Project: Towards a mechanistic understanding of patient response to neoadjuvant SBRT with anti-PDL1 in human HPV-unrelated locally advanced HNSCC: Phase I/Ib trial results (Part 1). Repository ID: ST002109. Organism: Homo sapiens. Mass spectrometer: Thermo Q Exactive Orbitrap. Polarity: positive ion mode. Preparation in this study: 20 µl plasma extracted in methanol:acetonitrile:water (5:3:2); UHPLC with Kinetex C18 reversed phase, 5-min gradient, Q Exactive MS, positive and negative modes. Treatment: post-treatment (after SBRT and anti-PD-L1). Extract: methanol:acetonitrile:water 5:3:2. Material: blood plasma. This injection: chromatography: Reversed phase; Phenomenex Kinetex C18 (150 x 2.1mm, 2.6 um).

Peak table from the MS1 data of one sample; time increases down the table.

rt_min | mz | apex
1.64 | 482.153 | 3.4e4
1.64 | 269.247 | 2.8e4
1.64 | 169.035 | 2.0e4
1.65 | 128.951 | 7.8e4
1.65 | 169.097 | 2.1e4
1.66 | 380.009 | 2.4e4
1.66 | 279.159 | 2.8e5
1.66 | 158.961 | 2.6e5
1.66 | 698.728 | 1.1e5
1.66 | 137.987 | 8.8e4
1.66 | 176.972 | 8.2e4
1.66 | 114.972 | 5.4e4
1.66 | 87.100 | 5.4e4
1.66 | 657.224 | 3.4e4
1.66 | 167.081 | 3.3e4
1.66 | 109.522 | 3.2e4
1.66 | 121.040 | 2.7e4
1.66 | 140.011 | 2.5e4
1.66 | 373.080 | 2.3e4
1.67 | 186.956 | 9.3e4
1.67 | 682.750 | 2.9e4
1.67 | 163.112 | 2.6e4
1.67 | 156.077 | 2.5e4
1.67 | 194.117 | 1.2e5
1.67 | 429.088 | 2.2e4
1.68 | 364.369 | 5.2e4
1.68 | 739.755 | 3.8e4
1.68 | 111.985 | 3.1e4
1.68 | 669.702 | 2.4e4
1.68 | 97.515 | 2.0e4
1.68 | 157.083 | 9.6e4
1.68 | 171.993 | 9.3e4
1.68 | 699.864 | 5.5e4
1.68 | 152.128 | 5.1e4
1.68 | 640.797 | 4.3e4
1.68 | 622.994 | 4.2e4
1.68 | 227.983 | 3.8e4
1.68 | 674.757 | 3.4e4
1.68 | 730.743 | 3.4e4
1.68 | 169.047 | 3.3e4
1.68 | 227.022 | 2.5e4
1.69 | 182.081 | 2.6e5
1.69 | 375.139 | 1.6e5
1.69 | 356.384 | 1.1e5
1.69 | 117.091 | 1.0e5
1.69 | 638.762 | 7.4e4
1.69 | 236.149 | 7.3e4
1.69 | 759.696 | 6.3e4
1.69 | 129.102 | 5.6e4
1.69 | 731.703 | 5.6e4
1.69 | 712.752 | 4.6e4
1.69 | 225.185 | 3.9e4
1.69 | 745.868 | 3.6e4
1.69 | 263.149 | 3.3e4
1.69 | 88.113 | 3.2e4
1.69 | 253.216 | 2.9e4
1.69 | 160.060 | 2.7e4
1.70 | 360.404 | 5.6e4
1.70 | 292.912 | 5.3e4
1.70 | 355.364 | 2.1e4
1.70 | 211.133 | 2.1e4
1.70 | 633.752 | 1.8e5
1.70 | 103.051 | 1.0e5
1.70 | 347.378 | 6.9e4
1.70 | 640.811 | 5.9e4
1.70 | 541.864 | 4.6e4
1.70 | 209.153 | 4.5e4
1.70 | 122.097 | 4.0e4
1.70 | 227.164 | 3.9e4
1.70 | 269.107 | 3.6e4
1.70 | 201.076 | 3.5e4
1.70 | 731.854 | 3.3e4
1.70 | 174.128 | 2.8e4
1.70 | 171.065 | 2.6e4
1.71 | 375.878 | 2.0e5
1.71 | 539.867 | 1.5e5
1.71 | 283.263 | 1.2e5
1.71 | 232.154 | 1.0e5
1.71 | 661.840 | 9.5e4
1.71 | 687.865 | 8.6e4
1.71 | 184.097 | 5.5e4
1.71 | 631.366 | 4.7e4
1.71 | 522.840 | 4.5e4
1.71 | 359.028 | 3.8e4
1.71 | 247.128 | 3.6e4
1.71 | 221.117 | 3.4e4
1.71 | 376.897 | 2.8e4
1.71 | 640.787 | 2.0e5
1.71 | 243.099 | 1.7e5
1.71 | 359.903 | 1.7e5
1.71 | 940.631 | 9.0e4
1.71 | 444.856 | 5.7e4
1.71 | 122.071 | 5.4e4
1.71 | 632.230 | 5.1e4
1.71 | 126.066 | 4.0e4
1.71 | 670.814 | 3.4e4
1.71 | 120.066 | 2.7e4
1.72 | 673.812 | 3.5e5
1.72 | 318.959 | 3.0e5
1.72 | 233.055 | 2.5e5
1.72 | 674.833 | 1.8e5
1.72 | 646.800 | 1.1e5
1.72 | 401.993 | 9.9e4
1.72 | 641.736 | 7.1e4
1.72 | 689.806 | 5.5e4
1.72 | 317.950 | 5.3e4
1.72 | 596.766 | 5.2e4
1.72 | 684.202 | 3.9e4
1.72 | 155.800 | 3.8e4
1.72 | 69.560 | 3.7e4
1.72 | 125.043 | 3.3e4
1.72 | 388.405 | 1.1e5
1.72 | 640.772 | 1.1e5
1.72 | 126.091 | 9.3e4
1.72 | 261.131 | 7.1e4
1.72 | 95.061 | 6.7e4
1.72 | 192.053 | 5.4e4
1.72 | 150.128 | 5.4e4
1.72 | 447.117 | 4.4e4
1.72 | 164.071 | 3.5e4
1.72 | 117.074 | 2.8e4
1.73 | 101.060 | 3.3e5
1.73 | 111.044 | 2.6e5
1.73 | 256.175 | 1.3e5
1.73 | 170.117 | 8.1e4
1.73 | 657.817 | 6.8e4
1.73 | 168.077 | 5.6e4
1.73 | 594.156 | 4.6e4
1.73 | 667.176 | 4.2e4
1.73 | 237.221 | 4.1e4
1.73 | 261.144 | 3.6e5
1.73 | 146.060 | 3.3e5
1.73 | 155.106 | 2.8e5
1.73 | 147.065 | 2.8e5
1.73 | 119.086 | 2.7e5
1.73 | 118.065 | 2.4e5
1.73 | 173.130 | 2.3e5
1.73 | 355.069 | 2.3e5
1.73 | 159.092 | 2.2e5
1.73 | 95.086 | 2.2e5
1.73 | 144.081 | 1.9e5
1.73 | 132.081 | 1.7e5
1.73 | 301.139 | 1.6e5
1.73 | 231.120 | 1.6e5
1.73 | 109.102 | 1.4e5
1.73 | 237.087 | 1.3e5
1.73 | 225.060 | 1.3e5
1.73 | 130.065 | 9.7e4
1.73 | 368.393 | 7.7e4
1.73 | 203.091 | 7.5e4
1.73 | 181.133 | 7.1e4
1.73 | 299.079 | 7.0e4
1.73 | 73.066 | 6.1e4
1.73 | 67.055 | 5.0e4
1.73 | 214.122 | 4.6e4
1.73 | 677.783 | 4.1e4
1.73 | 297.242 | 3.4e4
1.74 | 178.134 | 3.7e5
1.74 | 151.075 | 3.4e5
1.74 | 389.111 | 3.1e5
1.74 | 151.096 | 2.8e5
1.74 | 81.521 | 2.7e5
1.74 | 158.117 | 2.5e5
1.74 | 199.988 | 2.3e5
1.74 | 304.175 | 2.2e5
1.74 | 115.076 | 1.6e5
1.74 | 328.233 | 1.6e5
1.74 | 219.123 | 1.5e5
1.74 | 702.212 | 1.5e5
1.74 | 80.050 | 1.4e5
1.74 | 249.054 | 1.4e5
1.74 | 133.086 | 1.3e5
1.74 | 314.180 | 1.1e5
1.74 | 124.087 | 1.1e5
1.74 | 537.149 | 1.0e5
1.74 | 89.060 | 1.0e5
1.74 | 168.065 | 8.7e4
1.74 | 109.023 | 7.9e4
1.74 | 287.148 | 7.3e4
1.74 | 434.168 | 7.2e4
1.74 | 271.226 | 6.7e4
1.74 | 111.541 | 6.2e4
1.74 | 391.284 | 6.1e4
1.74 | 280.162 | 5.7e4
1.74 | 228.232 | 5.3e4
1.74 | 210.061 | 5.2e4
1.74 | 180.102 | 5.1e4
1.74 | 264.090 | 5.0e4
1.74 | 190.107 | 4.3e4
1.74 | 150.027 | 4.0e4
1.74 | 169.086 | 3.5e5
1.74 | 488.879 | 2.8e5
1.74 | 295.129 | 2.3e5
1.74 | 318.191 | 2.2e5
1.74 | 135.102 | 2.1e5
1.74 | 262.038 | 1.2e5
1.74 | 199.096 | 1.1e5
1.74 | 248.022 | 1.1e5
1.74 | 97.992 | 1.0e5
1.74 | 144.982 | 8.4e4
1.74 | 217.107 | 7.6e4
1.74 | 135.080 | 7.4e4
1.74 | 143.997 | 6.3e4
1.74 | 583.207 | 6.1e4
1.74 | 158.986 | 5.2e4
1.74 | 151.112 | 5.0e4
1.74 | 178.991 | 4.0e4
1.75 | 227.175 | 3.8e5
1.75 | 478.207 | 2.4e5
1.75 | 125.986 | 2.1e5
1.75 | 143.039 | 2.1e5
1.75 | 192.105 | 1.8e5
1.75 | 327.201 | 1.5e5
1.75 | 179.128 | 1.4e5
1.75 | 270.191 | 1.3e5
1.75 | 201.110 | 1.3e5
1.75 | 175.079 | 1.2e5
1.75 | 223.988 | 1.2e5
1.75 | 89.507 | 1.1e5
1.75 | 183.080 | 1.0e5
1.75 | 358.207 | 9.3e4
1.75 | 137.987 | 8.6e4
1.75 | 508.188 | 8.0e4
1.75 | 99.081 | 6.5e4
1.75 | 143.107 | 5.9e4
1.76 | 432.280 | 3.4e5
1.76 | 123.041 | 2.2e5
1.76 | 151.035 | 2.0e5
1.76 | 314.217 | 1.9e5
1.76 | 346.009 | 1.8e5
1.76 | 112.018 | 1.8e5
1.76 | 102.536 | 1.5e5
1.76 | 156.991 | 1.4e5
1.76 | 503.891 | 1.4e5
1.76 | 171.034 | 1.3e5
1.76 | 263.139 | 1.3e5
1.76 | 111.519 | 1.2e5
1.76 | 173.081 | 1.1e5
1.76 | 164.067 | 1.1e5
1.76 | 153.091 | 1.1e5
1.76 | 159.083 | 1.0e5
1.76 | 159.065 | 1.0e5
1.76 | 167.107 | 1.0e5
1.76 | 95.044 | 9.9e4
1.76 | 172.956 | 9.7e4
1.76 | 195.993 | 9.5e4
1.76 | 156.102 | 9.5e4
1.76 | 215.016 | 9.4e4
1.76 | 97.065 | 9.3e4
1.76 | 139.988 | 9.0e4
1.76 | 125.096 | 8.2e4
1.76 | 94.546 | 8.0e4
1.76 | 184.985 | 7.8e4
1.76 | 199.029 | 7.7e4
1.76 | 167.998 | 7.5e4
1.76 | 118.032 | 7.5e4
1.76 | 131.534 | 7.4e4
1.76 | 200.972 | 7.3e4
1.76 | 174.112 | 6.9e4
1.76 | 208.039 | 6.9e4
1.76 | 165.091 | 6.7e4
1.76 | 183.102 | 6.4e4
1.76 | 241.104 | 6.3e4
1.76 | 121.065 | 5.3e4
1.76 | 197.153 | 4.1e4
1.76 | 223.154 | 3.4e5
1.76 | 899.583 | 1.9e5
1.76 | 476.306 | 1.3e5
1.76 | 213.112 | 9.5e4
1.76 | 234.133 | 7.9e4
1.76 | 110.522 | 7.8e4
1.76 | 196.017 | 4.9e4
1.76 | 81.045 | 4.0e4
1.77 | 769.366 | 3.5e5
1.77 | 721.407 | 3.3e5
1.77 | 824.394 | 2.8e5
1.77 | 824.179 | 2.7e5
1.77 | 824.248 | 2.6e5
1.77 | 769.500 | 2.3e5
1.77 | 769.301 | 2.2e5
1.77 | 769.233 | 2.1e5
1.77 | 721.343 | 1.7e5
1.77 | 824.466 | 1.7e5
1.77 | 160.133 | 1.7e5
1.77 | 887.730 | 1.7e5
1.77 | 721.530 | 1.6e5
1.77 | 887.577 | 1.6e5
1.77 | 835.399 | 1.5e5
1.77 | 779.705 | 1.5e5
1.77 | 899.739 | 1.4e5
1.77 | 679.031 | 1.3e5
1.77 | 730.976 | 1.3e5
1.77 | 731.164 | 1.3e5
1.77 | 824.320 | 2.4e5
1.77 | 287.100 | 2.3e5
1.77 | 721.469 | 2.2e5
1.77 | 202.053 | 1.6e5
1.77 | 731.226 | 1.3e5
1.77 | 721.220 | 1.3e5
1.78 | 84.045 | 3.4e5
1.78 | 603.690 | 2.7e5
1.78 | 163.057 | 2.5e5
1.78 | 267.180 | 2.2e5
1.78 | 340.259 | 1.8e5
1.78 | 291.033 | 1.4e5
1.78 | 688.272 | 1.0e5
1.78 | 85.085 | 8.4e4
1.78 | 82.066 | 8.2e4
1.79 | 829.570 | 3.4e5
1.79 | 829.946 | 3.3e5
1.79 | 738.061 | 2.9e5
1.79 | 715.718 | 2.7e5
1.79 | 868.564 | 1.9e5
1.79 | 352.165 | 1.7e5
1.79 | 304.212 | 3.1e5
1.79 | 224.080 | 2.0e5
1.79 | 243.063 | 2.0e5
1.79 | 447.153 | 1.8e5
1.79 | 171.138 | 1.7e5
1.79 | 804.805 | 1.5e5
1.80 | 721.011 | 2.8e5
1.81 | 484.092 | 1.6e5
1.82 | 121.029 | 3.3e5
1.82 | 213.142 | 3.2e5
1.82 | 204.087 | 2.5e5
1.82 | 440.155 | 2.1e5
1.83 | 657.233 | 2.2e5
1.83 | 139.018 | 3.3e5
1.83 | 218.211 | 3.1e5
1.83 | 182.985 | 2.6e5
1.83 | 346.009 | 1.6e5
1.84 | 167.013 | 3.3e5
1.84 | 172.133 | 2.9e5
1.84 | 132.102 | 2.5e5
1.84 | 85.065 | 2.5e5
1.84 | 123.081 | 1.5e5
1.84 | 169.085 | 1.4e5
1.84 | 115.039 | 1.4e5
1.84 | 301.104 | 1.4e5
1.85 | 512.176 | 3.2e5
1.85 | 151.096 | 2.3e5
1.85 | 389.111 | 2.3e5
1.85 | 219.122 | 2.1e5
1.85 | 181.086 | 2.1e5
1.85 | 240.180 | 1.9e5
1.85 | 445.120 | 1.8e5
1.85 | 629.194 | 1.8e5
1.85 | 102.055 | 1.7e5
1.85 | 110.060 | 1.5e5
1.85 | 227.154 | 1.5e5
1.85 | 201.112 | 1.4e5
1.85 | 158.117 | 1.4e5
1.85 | 259.117 | 1.4e5
1.85 | 199.180 | 9.7e4
1.85 | 271.165 | 2.4e5
1.85 | 251.185 | 2.3e5
1.85 | 100.076 | 2.2e5
1.85 | 102.092 | 1.8e5
1.85 | 419.133 | 1.5e5
1.85 | 118.065 | 1.5e5
1.85 | 137.096 | 1.3e5
1.85 | 283.263 | 1.1e5
1.85 | 171.076 | 1.1e5
1.86 | 332.242 | 3.2e5
1.86 | 137.132 | 3.0e5
1.86 | 328.084 | 2.6e5
1.86 | 80.050 | 2.4e5
1.86 | 88.076 | 2.3e5
1.86 | 328.060 | 1.9e5
1.86 | 82.066 | 1.7e5
1.86 | 135.080 | 1.6e5
1.86 | 116.107 | 1.3e5
1.86 | 125.096 | 1.3e5
1.86 | 124.076 | 3.6e5
1.86 | 519.188 | 3.5e5
1.86 | 503.216 | 3.1e5
1.86 | 151.112 | 2.4e5
1.86 | 521.189 | 2.4e5
1.86 | 186.221 | 2.1e5
1.86 | 277.102 | 2.0e5
1.86 | 214.144 | 1.6e5
1.86 | 72.082 | 1.6e5
1.86 | 96.081 | 1.5e5
1.86 | 225.112 | 1.5e5
1.86 | 112.076 | 1.4e5
1.86 | 69.046 | 1.3e5
1.86 | 85.085 | 1.2e5
1.86 | 293.097 | 1.2e5
1.86 | 109.522 | 1.1e5
1.87 | 560.307 | 2.4e5
1.87 | 146.081 | 1.9e5
1.87 | 165.091 | 1.7e5
1.87 | 188.092 | 1.4e5
1.87 | 81.071 | 1.3e5
1.87 | 225.060 | 1.1e5
1.87 | 115.076 | 9.2e4
1.87 | 123.117 | 1.4e5
1.87 | 144.102 | 9.2e4
1.88 | 628.194 | 3.6e5
1.88 | 190.071 | 3.4e5
